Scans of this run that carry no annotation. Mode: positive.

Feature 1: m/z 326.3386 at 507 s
**+ [below 10%]** 310.315, 268.297, 124.114, 102.095, 138.132, 291.184, 99.080, 279.115, 286.817, 286.327, 204.156, 139.152
**++ [10-40%]** 284.298
**+++ [above 40% of base peak]** 326.339

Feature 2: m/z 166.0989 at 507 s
**+ [below 10%]** 84.043, 123.070, 148.085
**++ [10-40%]** 125.087
**+++ [above 40% of base peak]** 166.098, 124.087

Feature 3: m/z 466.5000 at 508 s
**+ [below 10%]** 102.071, 77.009, 242.248, 228.279, 431.347, 313.271, 123.082, 248.070, 339.322, 250.818, 401.346, 126.022, 249.148
**+++ [above 40% of base peak]** 466.498

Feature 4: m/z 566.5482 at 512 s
**++ [10-40%]** 280.270
**+++ [above 40% of base peak]** 282.287, 310.316, 339.330, 284.295, 564.505, 275.109, 117.080, 311.315, 235.156, 392.347, 133.089, 265.256, 281.290

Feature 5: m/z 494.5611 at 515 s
**+ [below 10%]** 116.995, 95.091, 191.143, 370.225, 477.340, 133.084, 157.130, 283.178, 421.275, 479.028
**++ [10-40%]** 187.039, 474.426, 143.104
**+++ [above 40% of base peak]** 494.566

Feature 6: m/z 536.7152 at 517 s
**++ [10-40%]** 175.134, 117.090, 233.173, 371.099, 461.230, 95.088, 311.288, 215.149, 255.155, 298.275, 283.273, 79.057, 291.214
**+++ [above 40% of base peak]** 282.279

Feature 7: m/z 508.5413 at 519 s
**+ [below 10%]** 506.332, 382.456, 251.066, 177.113, 363.802, 505.472, 282.286, 280.271, 98.983, 282.207, 155.010
**++ [10-40%]** 284.295, 256.261
**+++ [above 40% of base peak]** 508.543

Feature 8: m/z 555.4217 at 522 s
**+ [below 10%]** 87.042, 234.187, 552.429, 190.901, 111.122, 90.066, 309.202, 195.143, 537.572, 203.103
**++ [10-40%]** 177.109, 257.188, 553.344
**+++ [above 40% of base peak]** 555.427

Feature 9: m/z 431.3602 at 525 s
**++ [10-40%]** 165.090, 165.060, 181.085, 429.327, 247.015, 177.090, 411.368, 123.090, 194.994, 320.304, 283.265
**+++ [above 40% of base peak]** 167.070, 151.075, 98.986

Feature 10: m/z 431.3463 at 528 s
**++ [10-40%]** 98.985, 429.330, 165.090, 429.279, 177.098, 221.112, 333.239, 217.000, 147.118, 137.072, 201.170, 180.072, 220.137
**+++ [above 40% of base peak]** 167.069

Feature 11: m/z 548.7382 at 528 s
**++ [10-40%]** 233.177, 118.096, 393.961, 146.108, 545.384, 296.259, 546.383, 206.137, 157.125, 137.105, 123.113, 509.539
**+++ [above 40% of base peak]** 117.090, 175.135

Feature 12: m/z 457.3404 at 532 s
**+ [below 10%]** 454.336, 285.272, 127.143, 349.169, 297.254, 175.016, 155.024, 438.353, 455.247, 98.983, 215.180, 111.045
**++ [10-40%]** 455.341
**+++ [above 40% of base peak]** 457.347

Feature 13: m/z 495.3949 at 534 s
**+ [below 10%]** 437.370, 493.554, 436.367, 147.115, 187.037, 454.340
**++ [10-40%]** 116.995, 267.174, 435.362
**+++ [above 40% of base peak]** 98.985

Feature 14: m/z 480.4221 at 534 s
**+ [below 10%]** 116.995, 435.365, 439.320, 477.451, 365.166, 436.364, 432.366, 423.349, 421.231, 100.987, 318.167, 437.352
**++ [10-40%]** 478.459
**+++ [above 40% of base peak]** 98.984

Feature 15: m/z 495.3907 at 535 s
**+ [below 10%]** 436.354, 453.337, 495.396, 486.247, 493.237, 268.065, 493.534, 116.988
**++ [10-40%]** 267.174, 457.337
**+++ [above 40% of base peak]** 98.985, 435.361

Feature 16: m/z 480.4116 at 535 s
**+ [below 10%]** 81.071, 139.026, 96.082, 197.191, 253.001, 435.378, 116.994
**++ [10-40%]** 436.351, 203.106, 297.236, 87.047, 151.078, 421.203
**+++ [above 40% of base peak]** 98.984

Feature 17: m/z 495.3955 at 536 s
**+ [below 10%]** 267.173, 437.386, 492.552, 113.043
**++ [10-40%]** 435.359, 457.348, 116.995, 453.326
**+++ [above 40% of base peak]** 98.985

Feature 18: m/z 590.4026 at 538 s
**+ [below 10%]** 327.332, 140.948, 98.982, 488.402, 588.064, 212.083, 247.829, 516.347, 545.384
**++ [10-40%]** 310.310, 587.555, 117.091, 588.374
**+++ [above 40% of base peak]** 590.406

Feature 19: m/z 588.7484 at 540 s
**++ [10-40%]** 202.095, 586.552, 101.091, 347.175, 81.022, 176.138, 586.454, 98.986
**+++ [above 40% of base peak]** 215.144, 558.019, 247.830, 291.215, 267.175, 477.366

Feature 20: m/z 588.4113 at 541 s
**++ [10-40%]** 99.082, 186.124, 284.812, 585.486, 247.832, 268.219, 420.726, 545.367
**+++ [above 40% of base peak]** 117.090, 586.060, 588.417, 558.019, 81.030, 585.587

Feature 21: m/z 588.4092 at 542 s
**++ [10-40%]** 558.022, 585.303, 243.937, 305.876, 248.161, 563.372, 166.121, 77.061
**+++ [above 40% of base peak]** 586.050, 117.090, 244.165, 215.141, 157.099, 475.993

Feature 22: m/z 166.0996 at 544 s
**+ [below 10%]** 84.046, 125.079, 85.038, 136.956, 135.086, 148.089, 83.061, 149.072, 123.081
**++ [10-40%]** 124.088
**+++ [above 40% of base peak]** 166.097

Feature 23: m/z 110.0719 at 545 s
**++ [10-40%]** 93.042, 98.014
**+++ [above 40% of base peak]** 110.072

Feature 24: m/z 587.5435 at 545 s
**++ [10-40%]** 117.091, 87.046, 228.817, 475.179, 248.166, 351.191, 81.037, 154.051, 227.020, 243.939, 248.825, 271.089
**+++ [above 40% of base peak]** 587.550, 558.018

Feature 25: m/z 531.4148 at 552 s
**+ [below 10%]** 529.382, 198.906, 285.293, 167.069, 321.324, 331.062, 363.136
**++ [10-40%]** 474.339, 456.088, 529.550, 210.113, 195.005, 431.350
**+++ [above 40% of base peak]** 101.071

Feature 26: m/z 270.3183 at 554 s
**+ [below 10%]** 254.125
**+++ [above 40% of base peak]** 270.315

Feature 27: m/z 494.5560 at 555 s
**+ [below 10%]** 267.176, 492.543, 267.148, 127.146, 284.823, 155.018, 455.335, 205.046, 435.293
**++ [10-40%]** 435.365
**+++ [above 40% of base peak]** 98.985, 453.335, 454.335, 187.036

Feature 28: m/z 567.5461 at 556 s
**++ [10-40%]** 311.312, 283.281, 281.291, 327.333, 309.325, 299.307
**+++ [above 40% of base peak]** 565.566, 282.279, 310.310

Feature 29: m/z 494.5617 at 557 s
**+ [below 10%]** 116.997, 397.398, 454.336, 211.219, 83.085, 242.280, 256.268
**++ [10-40%]** 435.353, 267.173, 453.336, 436.395, 408.464
**+++ [above 40% of base peak]** 98.984, 494.565

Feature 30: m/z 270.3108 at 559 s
**+ [below 10%]** 244.990, 88.079, 214.097, 95.085, 187.093, 227.157, 268.255, 254.234
**+++ [above 40% of base peak]** 270.315

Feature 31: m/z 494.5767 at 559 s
**+ [below 10%]** 175.145, 259.204, 187.032, 436.350, 229.049, 294.288, 449.312, 429.341, 199.151, 303.197
**++ [10-40%]** 267.169, 478.517, 435.358
**+++ [above 40% of base peak]** 98.984

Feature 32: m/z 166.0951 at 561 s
**+ [below 10%]** 125.075, 83.056
**+++ [above 40% of base peak]** 166.097, 124.087

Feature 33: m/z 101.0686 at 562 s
**+ [below 10%]** 100.113, 100.985
**++ [10-40%]** 100.077
**+++ [above 40% of base peak]** 101.071

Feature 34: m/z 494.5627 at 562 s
**+ [below 10%]** 187.034, 457.331, 436.357, 453.338, 87.043, 352.200, 492.553, 413.247, 415.238, 311.126
**++ [10-40%]** 435.359, 267.173
**+++ [above 40% of base peak]** 494.563, 98.984

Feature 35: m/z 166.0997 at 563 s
**+ [below 10%]** 125.069, 135.891, 123.080
**++ [10-40%]** 125.089, 148.087
**+++ [above 40% of base peak]** 166.097, 124.087

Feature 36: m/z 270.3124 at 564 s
**+ [below 10%]** 85.102, 243.123, 213.104, 225.106
**++ [10-40%]** 230.132
**+++ [above 40% of base peak]** 270.316

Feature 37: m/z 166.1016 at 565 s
**+ [below 10%]** 148.087, 85.043, 149.070, 84.041, 145.041
**++ [10-40%]** 125.088
**+++ [above 40% of base peak]** 124.088

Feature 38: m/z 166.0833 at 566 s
**+ [below 10%]** 83.063, 148.086, 125.088, 119.128, 133.040, 142.094
**++ [10-40%]** 125.072
**+++ [above 40% of base peak]** 124.088

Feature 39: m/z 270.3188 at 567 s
**+ [below 10%]** 156.009, 257.135, 267.842, 176.102, 215.138, 203.103, 99.114, 252.131, 127.111
**+++ [above 40% of base peak]** 270.317

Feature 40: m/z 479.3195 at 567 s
**++ [10-40%]** 431.341, 267.172, 435.356, 432.345, 228.233, 436.369, 361.203, 124.921, 477.301, 227.202, 203.125, 284.296
**+++ [above 40% of base peak]** 98.985, 479.323

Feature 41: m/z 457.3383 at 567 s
**+ [below 10%]** 233.028, 396.213, 188.034, 286.960, 270.235, 107.085, 400.218, 453.329, 454.335, 205.116
**++ [10-40%]** 455.332
**+++ [above 40% of base peak]** 457.338

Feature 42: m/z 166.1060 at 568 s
**+ [below 10%]** 109.955, 84.046, 148.083
**++ [10-40%]** 125.073
**+++ [above 40% of base peak]** 124.086

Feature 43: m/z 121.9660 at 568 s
**+ [below 10%]** 107.077, 105.071
**+++ [above 40% of base peak]** 121.966

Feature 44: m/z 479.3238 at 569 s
**+ [below 10%]** 239.112, 432.354, 477.316, 124.940, 436.354, 225.043, 347.268, 477.249, 191.176, 287.184, 227.105
**++ [10-40%]** 98.984, 435.369
**+++ [above 40% of base peak]** 479.327

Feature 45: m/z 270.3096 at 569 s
**+++ [above 40% of base peak]** 85.105, 256.133, 230.152, 172.087, 230.033, 184.888, 228.122, 159.113

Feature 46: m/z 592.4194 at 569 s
**++ [10-40%]** 592.425, 254.250, 224.235, 577.577, 578.581, 558.561, 115.075, 310.312, 282.282, 237.236, 547.569
**+++ [above 40% of base peak]** 576.571, 236.237, 264.270

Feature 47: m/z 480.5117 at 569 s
**+ [below 10%]** 323.669, 333.272, 431.366, 195.123, 435.367, 270.316, 284.295, 199.146, 237.134
**++ [10-40%]** 256.267, 98.983, 340.349, 228.231
**+++ [above 40% of base peak]** 480.518

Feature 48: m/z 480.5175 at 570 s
**+ [below 10%]** 256.264, 267.170, 311.133, 98.983, 116.996, 465.371, 436.448, 239.159, 477.161, 185.134, 268.177, 466.338, 87.043
**+++ [above 40% of base peak]** 480.513

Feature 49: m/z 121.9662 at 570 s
**+ [below 10%]** 98.951, 106.052, 108.059, 107.072
**+++ [above 40% of base peak]** 121.967

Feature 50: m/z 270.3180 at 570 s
**+ [below 10%]** 148.084, 230.135, 80.947, 85.103, 254.253, 243.087, 268.815
**+++ [above 40% of base peak]** 270.315

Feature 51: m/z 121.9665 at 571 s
**+ [below 10%]** 83.064, 80.054, 98.947, 108.945, 103.953
**+++ [above 40% of base peak]** 121.966

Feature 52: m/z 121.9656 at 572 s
**+ [below 10%]** 107.043
**+++ [above 40% of base peak]** 121.966

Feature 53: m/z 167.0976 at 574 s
**++ [10-40%]** 125.086, 167.099
**+++ [above 40% of base peak]** 124.087

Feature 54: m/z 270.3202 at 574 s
**+++ [above 40% of base peak]** 85.104, 159.051, 149.941, 268.248, 121.099, 86.104, 184.099, 230.133, 151.109, 227.263, 113.128

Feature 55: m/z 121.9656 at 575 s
**+ [below 10%]** 82.066
**+++ [above 40% of base peak]** 121.966

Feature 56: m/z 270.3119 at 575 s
**+ [below 10%]** 135.005, 141.163, 85.106, 254.256, 231.136, 99.093, 135.967, 203.061
**+++ [above 40% of base peak]** 270.316

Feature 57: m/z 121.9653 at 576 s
**+ [below 10%]** 77.039
**+++ [above 40% of base peak]** 121.965

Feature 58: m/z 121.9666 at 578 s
**+ [below 10%]** 122.097, 122.072, 122.054
**+++ [above 40% of base peak]** 121.965

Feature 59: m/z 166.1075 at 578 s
**+ [below 10%]** 125.074, 125.094, 149.070, 105.074, 84.044
**++ [10-40%]** 83.061
**+++ [above 40% of base peak]** 124.087

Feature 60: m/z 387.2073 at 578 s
**++ [10-40%]** 247.173, 180.047, 219.042, 283.184, 382.979, 173.105, 267.263, 284.808
**+++ [above 40% of base peak]** 385.251, 385.283, 341.194, 295.212

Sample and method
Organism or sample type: Homo sapiens
Acquired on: maXis impact HD
Preparation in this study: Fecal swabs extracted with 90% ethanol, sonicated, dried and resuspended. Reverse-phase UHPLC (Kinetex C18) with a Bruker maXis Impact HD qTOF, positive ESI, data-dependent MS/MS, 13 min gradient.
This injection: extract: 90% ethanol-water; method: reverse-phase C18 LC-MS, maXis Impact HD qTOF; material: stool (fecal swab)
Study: American Gut Phase 1 - Metabolomics
MassIVE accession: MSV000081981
